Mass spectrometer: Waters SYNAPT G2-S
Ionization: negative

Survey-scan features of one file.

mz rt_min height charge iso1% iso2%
299.030 12.05 6.3e2 - - -
376.075 12.05 5.5e2 - - -
393.263 12.05 4.5e2 - - -
524.329 12.05 4.4e2 - - -
366.224 12.06 1.1e3 - - -
366.036 12.06 5.5e2 - - -
143.923 12.06 4.9e2 - - -
349.027 12.06 4.2e2 - - -
334.009 12.08 5.7e2 - - -
286.992 12.08 5.4e2 - - -
321.016 12.08 5.0e2 - - -
453.394 12.08 4.2e2 - - -
291.008 12.11 4.5e2 - - -
350.003 12.13 1.1e3 - - -
641.426 12.13 8.2e2 - - -
263.877 12.13 7.8e2 - - -
292.981 12.13 5.9e2 - - -
232.925 12.13 5.6e2 - - -
224.996 12.13 4.9e2 - - -
443.294 12.14 1.0e3 - - -
327.253 12.16 9.1e2 - - -
289.987 12.16 5.1e2 - - -
224.032 12.18 5.6e2 - - -
762.992 12.18 4.9e2 - - -
270.981 12.18 4.0e2 - - -
137.025 12.19 1.1e3 - - -
159.939 12.19 9.7e2 - - -
183.005 12.19 9.4e2 - - -
405.302 12.19 7.7e2 - - -
161.936 12.19 6.3e2 - - -
181.002 12.19 5.7e2 - - -
311.296 12.19 4.2e2 - - -
187.098 12.21 1.8e3 - - -
209.080 12.21 1.6e3 - - -
196.025 12.21 1.6e3 - - -
288.007 12.21 1.2e3 - - -
492.360 12.21 1.1e3 - - -
208.073 12.21 9.2e2 - - -
312.007 12.21 8.0e2 - - -
337.236 12.21 6.6e2 - - -
197.990 12.21 6.4e2 - - -
168.978 12.21 6.3e2 - - -
448.946 12.21 6.2e2 - - -
102.958 12.21 4.8e2 - - -
724.974 12.21 4.7e2 - - -
805.616 12.21 4.6e2 - - -
134.007 12.21 4.4e2 - - -
304.080 12.21 4.3e2 - - -
166.062 12.23 1.3e3 - - -
134.866 12.23 1.2e3 - - -
132.868 12.23 9.7e2 - - -
339.200 12.23 7.9e2 - - -
265.875 12.23 7.7e2 - - -
909.678 12.23 6.8e2 - - -
224.029 12.23 5.4e2 - - -
369.172 12.23 4.1e2 - - -
362.003 12.25 4.2e2 - - -
292.000 12.26 4.1e2 - - -
597.398 12.29 9.1e2 - - -
655.440 12.29 7.0e2 - - -
178.993 12.29 4.9e2 - - -
358.994 12.29 4.3e2 - - -
309.006 12.29 4.2e2 - - -
355.285 12.33 6.3e2 - - -
493.358 12.33 4.6e2 - - -
415.320 12.34 1.7e3 1 28 -
172.958 12.34 5.2e2 - - -
138.020 12.38 1.2e3 - - -
286.992 12.38 5.5e2 - - -
136.863 12.38 5.4e2 - - -
213.015 12.39 1.6e3 - - -
328.001 12.39 4.9e2 - - -
166.993 12.41 6.5e2 - - -
154.947 12.43 7.9e2 - - -
362.999 12.43 5.8e2 - - -
274.883 12.43 4.9e2 - - -
149.010 12.43 4.7e2 - - -
356.998 12.43 4.0e2 - - -
669.452 12.45 1.2e3 - - -
157.012 12.45 7.7e2 - - -
262.992 12.45 4.1e2 - - -
874.702 12.47 8.3e2 - - -
266.005 12.47 5.4e2 - - -
450.314 12.47 4.0e2 - - -
481.425 12.49 6.0e2 - - -
307.000 12.51 4.3e2 - - -
405.300 12.51 4.0e2 - - -
355.284 12.53 4.7e2 - - -
277.022 12.53 4.2e2 - - -
478.189 12.54 1.2e3 - - -
546.176 12.54 7.5e2 - - -
220.020 12.54 6.3e2 - - -
174.002 12.54 5.9e2 - - -
411.346 12.54 5.5e2 - - -
323.221 12.54 5.3e2 - - -
239.062 12.59 5.3e2 - - -
209.005 12.59 5.3e2 - - -
201.039 12.59 4.8e2 - - -
89.025 12.61 8.3e2 - - -
144.046 12.61 6.7e2 - - -
